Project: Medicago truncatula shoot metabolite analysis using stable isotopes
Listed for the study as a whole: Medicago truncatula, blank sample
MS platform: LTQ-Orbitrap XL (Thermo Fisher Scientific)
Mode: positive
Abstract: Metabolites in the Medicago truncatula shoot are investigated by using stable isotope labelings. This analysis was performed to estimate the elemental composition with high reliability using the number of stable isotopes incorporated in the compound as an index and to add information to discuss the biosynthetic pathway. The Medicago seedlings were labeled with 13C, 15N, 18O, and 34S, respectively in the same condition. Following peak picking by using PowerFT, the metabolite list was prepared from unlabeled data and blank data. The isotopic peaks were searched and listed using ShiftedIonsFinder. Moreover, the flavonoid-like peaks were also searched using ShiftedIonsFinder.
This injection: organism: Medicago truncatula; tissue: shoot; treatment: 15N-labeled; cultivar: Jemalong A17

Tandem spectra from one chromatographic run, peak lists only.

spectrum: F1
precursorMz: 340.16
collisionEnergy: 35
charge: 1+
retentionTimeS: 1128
mz_array: [105.03,231.00,248.96,266.07,266.84,304.76,322.29]
intensity_array: [4,4,100,2,4,6,3]

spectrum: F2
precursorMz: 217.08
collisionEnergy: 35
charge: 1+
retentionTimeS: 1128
mz_array: [70.95,82.98,88.97,101.03,116.96,135.04,199.01]
intensity_array: [2,17,48,20,8,2,100]

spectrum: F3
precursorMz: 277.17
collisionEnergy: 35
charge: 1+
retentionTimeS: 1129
mz_array: [114.09,115.06,147.10,217.18,218.14,235.21,260.15,261.20]
intensity_array: [16,12,5,20,10,5,100,17]

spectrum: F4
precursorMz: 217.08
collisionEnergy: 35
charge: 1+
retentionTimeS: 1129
mz_array: [71.05,82.93,88.18,88.98,101.02,117.05,135.06,171.08,176.09,199.09]
intensity_array: [3,18,2,51,21,9,3,2,2,100]

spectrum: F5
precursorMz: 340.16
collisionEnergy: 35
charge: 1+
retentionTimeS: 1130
mz_array: [105.03,230.91,248.96,266.14,266.81,284.02,294.12,304.93,322.24]
intensity_array: [3,4,100,2,4,2,3,5,6]

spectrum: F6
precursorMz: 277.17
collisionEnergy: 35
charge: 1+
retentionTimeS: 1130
mz_array: [114.06,115.08,116.09,148.17,217.27,218.24,219.20,236.23,260.42,261.22]
intensity_array: [8,14,4,2,4,17,6,5,12,100]

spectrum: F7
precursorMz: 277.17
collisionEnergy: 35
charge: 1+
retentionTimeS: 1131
mz_array: [114.06,115.11,147.03,217.15,218.16,235.28,260.19,261.22]
intensity_array: [17,11,4,19,11,4,100,16]

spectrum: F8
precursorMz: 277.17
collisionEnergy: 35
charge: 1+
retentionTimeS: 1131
mz_array: [114.09,115.08,116.07,147.08,148.11,217.33,218.22,219.12,236.22,260.37,261.22]
intensity_array: [9,12,4,2,2,4,14,5,4,9,100]

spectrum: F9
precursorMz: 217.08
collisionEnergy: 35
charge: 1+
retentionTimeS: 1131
mz_array: [70.92,83.07,88.30,88.94,100.98,116.95,135.17,171.01,176.14,196.39,199.11]
intensity_array: [2,16,3,45,18,9,3,3,3,2,100]

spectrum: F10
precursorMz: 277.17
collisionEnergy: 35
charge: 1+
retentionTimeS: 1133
mz_array: [114.06,115.12,147.09,217.20,218.24,235.18,260.18,261.32]
intensity_array: [15,11,6,18,9,5,100,16]

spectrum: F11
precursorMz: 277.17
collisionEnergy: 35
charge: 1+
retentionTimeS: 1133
mz_array: [114.07,115.02,116.14,147.03,148.10,217.20,218.20,219.21,236.20,260.38,261.24]
intensity_array: [9,13,4,2,2,4,16,6,4,12,100]

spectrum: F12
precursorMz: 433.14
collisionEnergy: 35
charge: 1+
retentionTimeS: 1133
mz_array: [127.02,271.24,289.12,306.97,371.31,385.26,387.23,389.37,413.00,415.13,416.16]
intensity_array: [37,2,4,3,3,4,4,5,2,52,100]

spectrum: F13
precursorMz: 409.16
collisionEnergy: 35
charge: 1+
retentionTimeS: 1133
mz_array: [154.10,261.17,303.21,330.25,360.10,361.25,362.15,364.29,377.26,392.03]
intensity_array: [3,12,5,3,75,6,4,2,11,100]

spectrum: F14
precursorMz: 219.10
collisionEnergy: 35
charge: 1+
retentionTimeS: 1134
mz_array: [89.03,135.02,201.07]
intensity_array: [2,100,16]

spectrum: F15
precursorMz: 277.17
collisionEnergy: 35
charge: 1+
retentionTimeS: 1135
mz_array: [114.03,115.08,147.07,217.20,218.20,235.15,260.17,261.24]
intensity_array: [14,12,5,20,9,5,100,16]

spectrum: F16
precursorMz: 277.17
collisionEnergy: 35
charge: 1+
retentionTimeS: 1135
mz_array: [114.06,115.07,116.04,147.06,217.26,218.22,219.21,236.18,260.41,261.24]
intensity_array: [8,13,4,2,4,17,5,4,13,100]

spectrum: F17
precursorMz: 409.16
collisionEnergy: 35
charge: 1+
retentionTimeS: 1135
mz_array: [154.16,261.34,303.31,360.16,361.25,362.13,364.29,377.13,392.10]
intensity_array: [3,9,5,53,7,5,2,9,100]

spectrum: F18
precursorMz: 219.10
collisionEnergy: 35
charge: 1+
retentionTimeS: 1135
mz_array: [89.07,134.95,201.05]
intensity_array: [2,100,17]

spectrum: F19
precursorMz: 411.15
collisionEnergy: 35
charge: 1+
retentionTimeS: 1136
mz_array: [155.21,203.12,304.31,305.25,329.30,361.18,362.18,363.27,364.16,366.25,378.33,379.23,393.18,394.16]
intensity_array: [2,3,2,6,2,22,58,9,4,3,4,8,54,100]

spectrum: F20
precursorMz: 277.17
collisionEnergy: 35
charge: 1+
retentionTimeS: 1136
mz_array: [114.05,115.04,147.03,217.15,218.20,235.18,260.20,261.23]
intensity_array: [15,12,5,19,10,5,100,15]

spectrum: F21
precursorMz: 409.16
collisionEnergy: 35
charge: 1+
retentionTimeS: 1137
mz_array: [154.14,261.21,282.98,303.24,360.14,361.18,362.14,364.28,377.16,392.11]
intensity_array: [2,14,2,4,48,7,4,2,7,100]

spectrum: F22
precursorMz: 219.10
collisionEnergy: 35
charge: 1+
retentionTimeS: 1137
mz_array: [89.02,134.99,201.08]
intensity_array: [3,100,17]

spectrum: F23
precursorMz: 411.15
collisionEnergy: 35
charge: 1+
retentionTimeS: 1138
mz_array: [155.06,203.07,231.25,249.12,305.20,361.10,362.22,363.33,364.24,378.47,379.28,392.60,393.39,394.18,401.86]
intensity_array: [2,5,3,2,5,11,48,10,5,2,7,3,40,100,2]

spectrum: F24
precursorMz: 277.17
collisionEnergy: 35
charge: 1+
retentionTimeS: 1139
mz_array: [114.09,115.19,147.16,217.25,218.19,235.17,256.23,260.17,261.22]
intensity_array: [14,12,4,20,9,6,2,100,17]

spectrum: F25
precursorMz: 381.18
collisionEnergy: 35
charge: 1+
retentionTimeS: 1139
mz_array: [173.16,219.24,230.93,249.02,265.12,317.28,326.98,335.19,337.01,345.18,349.17,358.23,361.71,362.45,363.12,364.27,371.60,372.24]
intensity_array: [4,7,3,15,8,5,5,12,30,37,7,7,3,20,100,9,5,4]

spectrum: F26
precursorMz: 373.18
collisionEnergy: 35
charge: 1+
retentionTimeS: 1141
mz_array: [129.05,146.97,211.17,212.20,240.92,253.15,259.00,260.14,289.06,327.15,329.15,330.22,353.40,354.37,355.21,356.26,358.15,365.08]
intensity_array: [23,21,100,16,18,12,48,18,17,23,17,16,11,23,64,32,9,11]

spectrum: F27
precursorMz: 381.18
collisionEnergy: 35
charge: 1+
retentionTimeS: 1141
mz_array: [173.06,219.27,231.05,249.01,259.19,265.19,294.76,326.92,335.22,337.11,340.18,345.13,349.20,362.28,363.08,364.16,371.70,372.40]
intensity_array: [4,6,5,17,4,6,4,5,14,22,4,26,10,14,100,6,4,7]

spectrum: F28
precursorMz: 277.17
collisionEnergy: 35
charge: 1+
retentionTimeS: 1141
mz_array: [114.05,115.06,147.14,174.20,217.22,218.20,235.22,259.17,260.21]
intensity_array: [14,10,4,2,17,6,5,4,100]

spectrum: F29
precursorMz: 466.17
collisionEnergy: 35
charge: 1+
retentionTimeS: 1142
mz_array: [200.12,201.10,206.14,232.11,233.11,303.18,304.25,305.29,313.16,314.25,335.14,336.27,345.02,346.08,417.26,435.19,448.27,449.20]
intensity_array: [4,4,3,7,10,6,4,3,24,14,15,6,100,54,4,82,4,16]

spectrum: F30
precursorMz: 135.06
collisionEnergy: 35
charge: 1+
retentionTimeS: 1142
mz_array: [88.93,93.01,107.04,117.04]
intensity_array: [100,2,7,16]

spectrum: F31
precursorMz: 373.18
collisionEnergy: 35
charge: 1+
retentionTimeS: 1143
mz_array: [129.03,147.06,211.25,212.29,224.12,240.88,253.25,259.07,260.10,327.24,329.30,337.16,353.65,354.50,355.37,356.27,362.81,363.98]
intensity_array: [19,20,100,14,18,17,11,33,22,24,19,10,12,31,44,20,13,17]

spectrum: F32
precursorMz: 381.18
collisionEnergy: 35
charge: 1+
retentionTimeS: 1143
mz_array: [155.10,173.08,207.04,247.18,249.13,259.15,265.01,294.94,327.20,334.95,337.11,345.15,349.18,362.34,363.09,364.15,372.03,372.69]
intensity_array: [4,8,5,4,11,8,8,5,4,10,21,33,12,11,100,8,7,8]

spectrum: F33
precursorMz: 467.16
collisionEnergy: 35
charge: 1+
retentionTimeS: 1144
mz_array: [201.05,232.05,233.21,303.22,305.26,313.15,314.23,335.12,336.26,344.99,346.14,417.25,421.09,431.03,435.14,448.67,449.32,458.21]
intensity_array: [5,6,9,5,4,20,9,8,7,100,51,3,4,6,71,7,24,4]

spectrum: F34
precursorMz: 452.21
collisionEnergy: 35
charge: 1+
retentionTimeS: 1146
mz_array: [244.94,258.22,290.25,311.30,371.12,389.29,398.51,406.33,407.16,408.17,409.10,416.72,434.13,434.98,436.04,439.54,442.90,444.13]
intensity_array: [11,12,24,11,11,45,17,20,11,11,18,76,100,27,23,13,74,11]

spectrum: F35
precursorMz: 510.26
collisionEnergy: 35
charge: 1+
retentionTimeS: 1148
mz_array: [209.25,227.13,348.35,377.12,378.22,403.17,421.16,438.22,439.11,457.03,474.48,475.16,477.31,478.20,491.51,492.23,493.32,494.32]
intensity_array: [100,6,6,19,9,6,35,4,47,33,12,44,13,16,10,24,6,3]

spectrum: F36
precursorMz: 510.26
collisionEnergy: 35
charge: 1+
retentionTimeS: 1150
mz_array: [167.19,209.15,227.02,377.18,378.19,403.23,420.99,439.01,456.49,457.10,467.42,473.45,474.89,476.34,477.38,491.29,492.29,493.12]
intensity_array: [4,100,3,14,5,7,27,38,8,20,7,3,43,3,4,6,5,4]

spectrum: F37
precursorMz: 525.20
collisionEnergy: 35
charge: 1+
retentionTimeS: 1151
mz_array: [353.38,354.18,391.27,461.15,492.31,493.17]
intensity_array: [7,17,3,4,20,100]

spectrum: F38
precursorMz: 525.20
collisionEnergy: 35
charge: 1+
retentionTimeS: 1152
mz_array: [352.14,353.22,354.11,355.21,391.18,392.17,461.24,462.27,491.53,492.47,493.28,494.17]
intensity_array: [2,10,23,6,3,3,4,4,8,50,100,67]

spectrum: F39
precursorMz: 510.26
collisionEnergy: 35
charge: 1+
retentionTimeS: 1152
mz_array: [209.21,226.96,303.43,377.30,378.35,388.29,421.02,438.66,439.27,448.23,456.99,474.39,475.18,478.09,491.63,492.36,493.86,500.73]
intensity_array: [90,6,7,100,58,6,21,14,12,7,24,12,33,33,14,43,19,13]

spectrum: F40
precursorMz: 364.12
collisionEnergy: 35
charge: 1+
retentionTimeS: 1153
mz_array: [123.05,135.09,147.01,161.11,189.07,207.05,231.12,247.02,248.00,265.10,266.19,293.11,311.06,328.91,346.22]
intensity_array: [15,3,5,3,6,14,3,2,3,3,3,13,100,48,4]

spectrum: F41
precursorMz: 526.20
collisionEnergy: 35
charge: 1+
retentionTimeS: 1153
mz_array: [353.34,354.14,355.22,391.24,392.27,461.32,462.21,493.20,494.15]
intensity_array: [4,24,9,3,4,4,4,97,100]

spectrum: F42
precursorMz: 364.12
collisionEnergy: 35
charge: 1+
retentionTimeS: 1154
mz_array: [123.01,135.09,147.04,161.14,189.22,207.02,230.96,248.10,265.12,266.09,293.08,311.10,312.03,328.87,329.99,345.28,346.39,347.26]
intensity_array: [14,4,5,2,5,14,4,3,3,3,13,100,9,54,5,4,2,3]

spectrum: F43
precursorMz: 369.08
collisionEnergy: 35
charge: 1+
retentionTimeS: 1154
mz_array: [283.21,307.30,325.19,337.24,346.43,350.51,351.28,353.43,359.48]
intensity_array: [6,2,100,2,2,2,2,2,5]

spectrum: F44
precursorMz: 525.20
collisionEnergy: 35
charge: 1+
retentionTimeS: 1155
mz_array: [353.34,354.19,391.25,461.15,492.33,493.18,507.11]
intensity_array: [7,17,3,5,17,100,2]

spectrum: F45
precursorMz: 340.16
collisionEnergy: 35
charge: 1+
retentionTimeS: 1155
mz_array: [144.98,231.08,249.02,266.18,321.67,322.74]
intensity_array: [3,5,100,2,5,74]

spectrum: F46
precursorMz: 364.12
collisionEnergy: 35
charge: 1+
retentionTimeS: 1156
mz_array: [123.00,135.14,147.12,161.03,189.11,207.07,231.07,248.14,249.16,266.15,293.06,311.05,312.12,328.36,328.98,330.12,345.29,347.17]
intensity_array: [14,5,5,4,4,14,3,3,3,4,12,100,10,5,46,4,3,3]

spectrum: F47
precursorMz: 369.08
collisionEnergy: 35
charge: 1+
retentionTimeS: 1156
mz_array: [283.22,307.17,325.16,351.16,359.33]
intensity_array: [5,2,100,2,3]

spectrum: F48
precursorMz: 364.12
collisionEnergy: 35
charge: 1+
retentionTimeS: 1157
mz_array: [122.98,124.14,135.00,147.12,189.11,207.00,208.15,231.23,249.05,266.17,293.15,294.14,311.08,312.13,328.98,330.00,346.49,347.23]
intensity_array: [15,8,4,5,4,10,10,4,4,7,7,15,52,100,36,47,5,10]

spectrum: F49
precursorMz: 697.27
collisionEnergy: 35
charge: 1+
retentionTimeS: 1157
mz_array: [208.17,259.29,295.26,301.14,319.26,327.32,331.20,337.12,344.11,345.27,361.25,363.21,472.37,647.19,661.18,665.22,678.62,679.30]
intensity_array: [5,12,5,34,67,10,16,52,5,18,8,100,5,5,10,35,7,25]

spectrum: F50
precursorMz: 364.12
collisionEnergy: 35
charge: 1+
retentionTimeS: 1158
mz_array: [123.00,135.11,147.07,189.13,207.09,231.15,246.85,248.10,265.10,266.03,293.12,311.10,312.14,328.35,328.98,330.04,345.24,347.11]
intensity_array: [18,4,6,5,14,3,2,3,3,4,13,100,9,9,50,4,3,3]

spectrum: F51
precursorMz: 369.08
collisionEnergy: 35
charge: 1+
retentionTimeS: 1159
mz_array: [283.13,307.24,325.18,351.17]
intensity_array: [5,3,100,4]

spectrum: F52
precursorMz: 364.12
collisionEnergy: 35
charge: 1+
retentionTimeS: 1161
mz_array: [122.99,135.08,147.11,161.05,189.15,207.05,230.97,248.11,249.11,265.17,266.13,293.03,299.04,311.07,328.92,346.26,347.13]
intensity_array: [15,3,5,3,5,13,3,3,3,4,4,13,3,100,54,3,2]

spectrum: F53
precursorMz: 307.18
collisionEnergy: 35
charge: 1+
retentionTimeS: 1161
mz_array: [114.11,115.16,157.20,177.12,247.20,248.24,265.22,290.24]
intensity_array: [15,9,2,18,15,6,4,100]

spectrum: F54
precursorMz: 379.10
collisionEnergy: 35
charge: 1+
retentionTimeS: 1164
mz_array: [131.03,170.15,171.12,185.07,207.15,208.17,209.15,217.09,223.19,225.12,233.06,315.25,346.20,347.18,360.35,361.21,362.46,370.02]
intensity_array: [28,11,48,30,18,18,88,43,11,16,12,11,76,100,36,80,15,12]

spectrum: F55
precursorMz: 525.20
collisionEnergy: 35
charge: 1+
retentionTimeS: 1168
mz_array: [271.18,272.23,322.29,349.21,352.32,353.16,354.15,381.16,461.26,479.29,492.30,493.17]
intensity_array: [3,8,6,3,2,15,41,4,4,2,31,100]

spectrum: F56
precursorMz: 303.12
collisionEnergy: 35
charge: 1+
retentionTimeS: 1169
mz_array: [97.03,109.05,123.14,127.08,140.14,141.09,144.98,162.91,182.17,183.13,207.17,231.03,237.10,249.21,259.25,267.05,284.97,286.29]
intensity_array: [3,4,2,12,13,100,27,48,2,17,12,2,3,5,3,15,69,5]

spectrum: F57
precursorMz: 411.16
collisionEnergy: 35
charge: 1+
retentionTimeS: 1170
mz_array: [185.06,203.18,231.21,249.13,250.17,291.23,321.20,330.02,351.32,367.14,393.09,394.04]
intensity_array: [4,3,7,100,2,22,7,2,9,8,28,3]

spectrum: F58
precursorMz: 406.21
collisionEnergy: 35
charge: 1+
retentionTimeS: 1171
mz_array: [209.23,227.12,361.22,387.35,388.27,388.89]
intensity_array: [3,100,2,2,5,13]

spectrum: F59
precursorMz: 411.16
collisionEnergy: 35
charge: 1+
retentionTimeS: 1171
mz_array: [185.02,203.14,231.29,249.22,291.21,321.18,351.13,365.25,367.15,375.26,393.08,394.37,395.23,401.46]
intensity_array: [5,5,4,100,18,6,7,2,9,3,22,3,3,6]

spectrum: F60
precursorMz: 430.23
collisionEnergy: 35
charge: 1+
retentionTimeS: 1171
mz_array: [163.05,215.17,216.88,241.10,250.39,251.07,258.97,276.87,280.30,281.01,294.47,295.13,369.25,376.61,385.17,386.25,411.56,412.74]
intensity_array: [3,5,4,4,8,54,21,7,17,77,10,53,3,4,3,3,5,100]

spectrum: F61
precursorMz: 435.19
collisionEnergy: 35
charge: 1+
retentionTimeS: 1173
mz_array: [129.06,164.07,165.09,227.04,254.96,272.40,273.10,288.96,303.23,306.98,309.02,310.08,373.40,389.03,391.19,399.14,417.01,417.98]
intensity_array: [4,5,3,10,6,3,12,4,100,5,28,9,7,4,6,5,23,6]

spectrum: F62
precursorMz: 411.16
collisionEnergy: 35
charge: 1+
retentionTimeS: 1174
mz_array: [163.02,185.11,201.09,203.10,231.23,249.20,291.28,321.13,338.14,351.27,353.36,365.09,367.25,379.26,393.03,394.00,395.40,402.12]
intensity_array: [4,4,3,17,13,100,21,5,6,10,13,5,27,6,42,6,12,11]

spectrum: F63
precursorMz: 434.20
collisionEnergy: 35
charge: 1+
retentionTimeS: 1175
mz_array: [128.94,164.07,227.19,255.01,272.40,273.06,274.00,289.13,303.21,307.02,308.43,309.09,310.04,373.31,399.08,416.30,417.11,417.97]
intensity_array: [11,8,8,8,8,24,11,9,100,8,10,49,25,9,10,7,43,11]

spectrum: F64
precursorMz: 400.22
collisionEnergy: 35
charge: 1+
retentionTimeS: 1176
mz_array: [127.07,133.07,145.05,162.94,217.05,220.75,241.14,250.88,258.53,259.16,268.12,276.41,277.09,294.37,295.10,346.71,381.23,382.69]
intensity_array: [3,3,9,18,6,4,6,60,10,33,3,2,11,11,100,5,4,27]

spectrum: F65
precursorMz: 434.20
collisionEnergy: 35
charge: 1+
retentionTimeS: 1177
mz_array: [129.07,146.97,164.12,164.99,175.28,243.01,253.30,254.82,272.85,288.03,303.10,308.39,309.00,371.43,389.22,399.04,415.19,416.82]
intensity_array: [16,7,17,7,4,5,4,21,53,7,9,15,100,4,7,4,4,49]

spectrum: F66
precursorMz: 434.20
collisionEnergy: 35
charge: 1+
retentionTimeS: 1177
mz_array: [128.98,151.06,164.09,165.02,249.01,255.15,272.23,273.04,273.95,289.06,303.31,307.15,308.98,310.02,389.24,399.13,416.90,417.94]
intensity_array: [20,16,16,15,20,16,12,43,24,15,65,13,99,46,10,32,100,26]

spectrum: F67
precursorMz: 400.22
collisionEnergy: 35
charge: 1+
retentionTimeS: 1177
mz_array: [127.04,145.05,162.97,216.95,221.00,240.98,250.43,251.04,259.03,268.13,276.44,277.14,294.92,346.91,381.18,381.87,382.71,390.42]
intensity_array: [3,9,18,7,4,7,11,47,42,3,2,11,100,5,5,2,25,2]

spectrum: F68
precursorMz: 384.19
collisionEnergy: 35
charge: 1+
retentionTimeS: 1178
mz_array: [248.98,266.90,316.84,335.07,338.19,339.05,348.18,349.20,352.12,361.21,363.32,365.56,366.76,371.95,372.58,374.45,375.41]
intensity_array: [14,3,9,9,3,3,2,6,5,2,18,12,100,17,4,3,4]

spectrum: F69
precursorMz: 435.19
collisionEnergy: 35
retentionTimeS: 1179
mz_array: [129.00,151.11,164.10,209.08,249.01,272.99,303.25,309.04,310.08,372.23,373.25,381.23,389.21,399.04,416.38,417.10,418.04,425.54]
intensity_array: [19,28,28,25,33,46,74,86,43,22,20,25,31,60,39,100,24,20]

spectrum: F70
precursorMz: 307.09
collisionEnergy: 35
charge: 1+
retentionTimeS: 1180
mz_array: [175.08,245.29,261.10,289.06]
intensity_array: [3,4,18,100]

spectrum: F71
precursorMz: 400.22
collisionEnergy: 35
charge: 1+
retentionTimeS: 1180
mz_array: [145.06,162.99,217.10,220.66,241.12,250.95,258.92,268.06,276.97,295.09,346.78,354.87,364.41,367.98,381.31,382.65,384.01,391.15]
intensity_array: [8,20,5,5,3,55,39,4,10,100,3,3,3,4,4,30,8,3]

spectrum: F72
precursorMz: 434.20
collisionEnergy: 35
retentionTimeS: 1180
mz_array: [129.01,164.02,209.31,227.09,254.44,255.23,272.28,272.99,303.38,308.33,309.15,371.28,372.37,388.37,416.34,417.07,417.99,425.06]
intensity_array: [16,26,55,24,13,20,15,50,18,14,100,15,25,20,75,29,14,35]

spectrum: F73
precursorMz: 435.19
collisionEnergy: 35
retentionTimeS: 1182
mz_array: [151.13,167.16,173.25,191.22,209.19,210.28,227.13,228.25,303.25,308.92,371.10,372.30,373.29,389.11,399.20,416.36,417.23,425.86]
intensity_array: [11,14,9,14,100,23,49,12,28,15,12,17,11,24,12,17,39,24]

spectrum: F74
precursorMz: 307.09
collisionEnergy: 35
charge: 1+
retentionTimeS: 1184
mz_array: [175.18,203.17,245.26,261.07,289.07]
intensity_array: [3,3,2,22,100]
